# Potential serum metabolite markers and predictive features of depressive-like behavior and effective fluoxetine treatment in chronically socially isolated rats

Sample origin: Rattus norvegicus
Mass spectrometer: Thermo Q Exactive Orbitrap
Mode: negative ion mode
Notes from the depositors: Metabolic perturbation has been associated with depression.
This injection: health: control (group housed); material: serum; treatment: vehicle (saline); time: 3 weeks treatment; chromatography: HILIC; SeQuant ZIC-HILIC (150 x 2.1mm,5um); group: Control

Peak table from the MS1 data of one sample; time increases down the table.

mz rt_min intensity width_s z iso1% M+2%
361.088 5.17 2.2e4 27 - - -
156.031 5.17 2.1e4 27 - - -
348.112 5.17 2.0e4 23 - - -
399.104 5.17 1.8e4 33 - - -
417.176 5.17 1.6e4 43 - - -
154.997 5.17 1.6e4 64 - - -
378.159 5.17 1.5e4 27 - - -
232.083 5.17 1.3e4 23 - - -
175.036 5.17 1.1e4 23 - - -
406.982 5.17 1.1e4 13 - - -
116.922 5.17 1.1e4 27 - - -
277.074 5.17 1.1e4 20 - - -
176.995 5.17 1.0e4 33 - - -
308.073 5.22 4.7e5 17 1 9 -
86.000 5.22 2.5e5 23 - - -
245.114 5.22 2.4e5 23 1 11 -
71.014 5.22 1.3e5 47 - - -
163.062 5.22 1.1e5 27 - - -
265.083 5.22 9.9e4 13 1 14 -
250.068 5.22 6.2e4 23 - - -
145.063 5.22 4.0e4 20 - - -
175.018 5.22 3.9e4 67 - - -
351.104 5.22 3.1e4 17 - - -
125.073 5.22 2.7e4 20 - - -
272.050 5.22 2.4e4 13 - - -
204.052 5.22 2.3e4 17 - - -
232.984 5.22 2.0e4 40 - - -
249.079 5.22 1.9e4 13 - - -
169.063 5.22 1.9e4 13 - - -
383.081 5.22 1.8e4 50 - - -
121.945 5.22 1.8e4 40 - - -
327.015 5.22 1.6e4 13 - - -
400.082 5.22 1.6e4 17 - - -
194.083 5.22 1.3e4 64 - - -
143.084 5.22 1.3e4 20 - - -
129.977 5.22 1.3e4 47 - - -
100.005 5.22 1.2e4 27 - - -
297.062 5.22 1.2e4 37 - - -
114.935 5.22 9.2e3 27 - - -
322.097 5.22 9.2e3 40 - - -
157.028 5.28 2.8e5 13 - - -
167.057 5.28 1.6e5 17 - - -
219.068 5.28 1.1e5 17 - - -
159.025 5.28 8.8e4 13 - - -
132.031 5.28 5.5e4 30 - - -
211.083 5.28 3.8e4 20 - - -
339.054 5.28 2.6e4 27 - - -
305.068 5.28 2.4e4 17 - - -
218.072 5.28 2.3e4 13 - - -
127.053 5.28 2.3e4 20 - - -
235.064 5.28 2.1e4 17 - - -
102.958 5.28 1.9e4 53 - - -
269.990 5.28 1.9e4 13 - - -
223.050 5.28 1.9e4 17 - - -
255.088 5.28 1.8e4 40 - - -
328.086 5.28 1.8e4 17 - - -
373.114 5.28 1.5e4 30 - - -
124.973 5.28 1.1e4 30 - - -
411.107 5.34 6.5e4 17 - - -
511.255 5.34 4.8e4 50 - - -
234.008 5.34 3.8e4 13 - - -
421.136 5.34 3.8e4 23 - - -
438.127 5.34 3.7e4 17 - - -
94.926 5.34 2.6e4 40 - - -
323.060 5.34 2.3e4 23 - - -
507.223 5.34 1.9e4 23 - - -
413.105 5.34 1.7e4 17 - - -
263.077 5.34 1.4e4 64 - - -
383.027 5.34 1.3e4 13 - - -
127.041 5.34 1.1e4 20 - - -
132.901 5.34 9.0e3 33 - - -
86.000 5.39 3.1e5 27 - - -
92.035 5.39 3.0e5 50 - - -
126.937 5.39 2.6e5 20 - - -
429.082 5.39 1.1e5 17 - - -
351.057 5.39 9.6e4 93 - - -
160.843 5.39 6.7e4 33 - - -
337.039 5.39 5.5e4 23 - - -
92.929 5.39 3.5e4 37 - - -
539.286 5.39 3.4e4 13 - - -
165.078 5.39 2.5e4 13 - - -
286.039 5.39 2.1e4 13 - - -
187.862 5.39 2.0e4 33 - - -
218.997 5.39 1.8e4 17 - - -
189.859 5.39 1.5e4 27 - - -
168.837 5.39 1.0e4 27 - - -
91.004 5.45 3.6e5 47 - - -
110.026 5.45 1.3e5 10 - - -
197.046 5.45 1.1e5 23 1 10 -
456.072 5.45 1.0e5 17 - - -
119.948 5.45 5.4e4 43 - - -
431.142 5.45 4.0e4 13 - - -
154.016 5.45 3.6e4 53 - - -
93.010 5.45 3.0e4 30 - - -
182.023 5.45 2.8e4 20 - - -
294.065 5.45 1.9e4 23 - - -
421.006 5.45 1.7e4 20 - - -
274.950 5.45 1.5e4 100 - - -
175.015 5.45 1.4e4 50 - - -
145.925 5.45 1.3e4 74 - - -
158.019 5.45 1.2e4 43 - - -
138.972 5.45 1.2e4 60 - - -
419.094 5.50 5.7e5 17 1 17 7
472.066 5.50 1.6e5 13 1 20 -
363.105 5.50 1.6e5 17 1 15 -
521.072 5.50 1.4e5 17 1 20 -
152.036 5.50 9.3e4 17 - - -
122.026 5.50 8.0e4 17 - - -
404.967 5.50 7.4e4 20 - - -
523.108 5.50 6.8e4 17 - - -
390.098 5.50 6.4e4 17 - - -
162.840 5.50 5.6e4 33 - - -
406.964 5.50 5.1e4 23 - - -
148.042 5.50 4.6e4 17 - - -
367.045 5.50 4.2e4 17 - - -
371.006 5.50 4.1e4 17 - - -
357.055 5.50 4.1e4 17 - - -
391.100 5.50 3.9e4 17 - - -
480.126 5.50 3.7e4 13 - - -
311.050 5.50 3.7e4 17 - - -
474.184 5.50 3.3e4 17 - - -
341.080 5.50 3.2e4 17 - - -
373.003 5.50 3.0e4 13 - - -
307.969 5.50 2.9e4 23 - - -
280.950 5.50 2.7e4 17 - - -
291.099 5.50 2.6e4 17 - - -
408.961 5.50 2.6e4 17 - - -
401.084 5.50 2.5e4 20 - - -
359.073 5.50 2.5e4 20 - - -
124.042 5.50 2.5e4 20 - - -
454.114 5.50 2.3e4 13 - - -
123.010 5.50 2.2e4 23 - - -
380.175 5.50 2.2e4 37 - - -
170.834 5.50 2.1e4 40 - - -
569.254 5.50 2.0e4 20 - - -
206.050 5.50 2.0e4 37 - - -
293.110 5.50 1.9e4 20 - - -
297.153 5.50 1.7e4 87 - - -
430.111 5.50 1.5e4 13 - - -
342.987 5.50 1.5e4 13 - - -
383.991 5.50 1.3e4 13 - - -
98.908 5.50 1.1e4 40 - - -
94.982 5.50 9.0e3 33 - - -
230.115 5.56 2.9e5 20 1 8 -
349.089 5.56 2.6e5 17 1 15 -
331.078 5.56 2.5e5 17 1 14 -
111.021 5.56 2.4e5 17 - - -
375.130 5.56 1.4e5 20 1 19 -
200.057 5.56 1.3e5 17 - - -
487.132 5.56 1.2e5 13 - - -
140.037 5.56 1.0e5 17 - - -
244.060 5.56 4.3e4 17 - - -
82.030 5.56 3.9e4 20 - - -
153.032 5.56 1.8e4 60 - - -
119.026 5.56 1.2e4 63 - - -
191.995 5.56 1.2e4 93 - - -
120.998 5.56 8.2e3 23 - - -
484.067 5.61 2.0e5 17 1 26 -
424.103 5.61 1.6e5 13 1 21 -
583.256 5.61 1.3e5 13 1 39 -
475.066 5.61 1.1e5 17 - - -
123.972 5.61 9.8e4 17 - - -
150.024 5.61 8.3e4 20 - - -
318.020 5.61 6.2e4 17 - - -
244.028 5.61 4.8e4 20 - - -
513.136 5.61 4.6e4 13 - - -
505.077 5.61 4.5e4 17 - - -
758.355 5.61 3.9e4 13 - - -
79.957 5.61 2.7e4 27 - - -
619.233 5.61 2.0e4 17 - - -
320.018 5.61 1.8e4 13 - - -
213.089 5.61 1.1e4 13 - - -
261.007 5.67 3.3e5 20 1 10 -
173.010 5.67 3.2e5 20 1 8 -
269.067 5.67 2.2e5 17 1 12 -
160.041 5.67 2.0e5 20 - - -
536.210 5.67 1.2e5 13 - - -
246.992 5.67 1.1e5 20 - - -
135.972 5.67 7.3e4 103 - - -
188.987 5.67 4.7e4 24 - - -
152.999 5.67 4.4e4 13 - - -
177.035 5.67 3.9e4 13 - - -
516.139 5.67 3.4e4 13 - - -
138.032 5.67 3.4e4 30 - - -
525.270 5.67 3.4e4 20 1 42 -
111.010 5.67 2.5e4 24 - - -
570.194 5.67 2.3e4 13 - - -
554.316 5.67 1.9e4 20 - - -
86.000 5.73 3.3e5 23 - - -
85.030 5.73 4.5e4 24 - - -
332.062 5.73 2.1e4 13 - - -
755.289 5.73 2.1e4 13 - - -
181.052 5.73 1.0e4 17 - - -
140.011 5.73 1.0e4 70 - - -
118.905 5.78 1.9e5 44 - - -
66.010 5.78 1.7e5 76 - - -
231.099 5.78 1.5e5 24 1 9 -
236.971 5.78 1.0e5 20 - - -
473.181 5.78 6.6e4 13 - - -
158.047 5.78 6.5e4 23 - - -
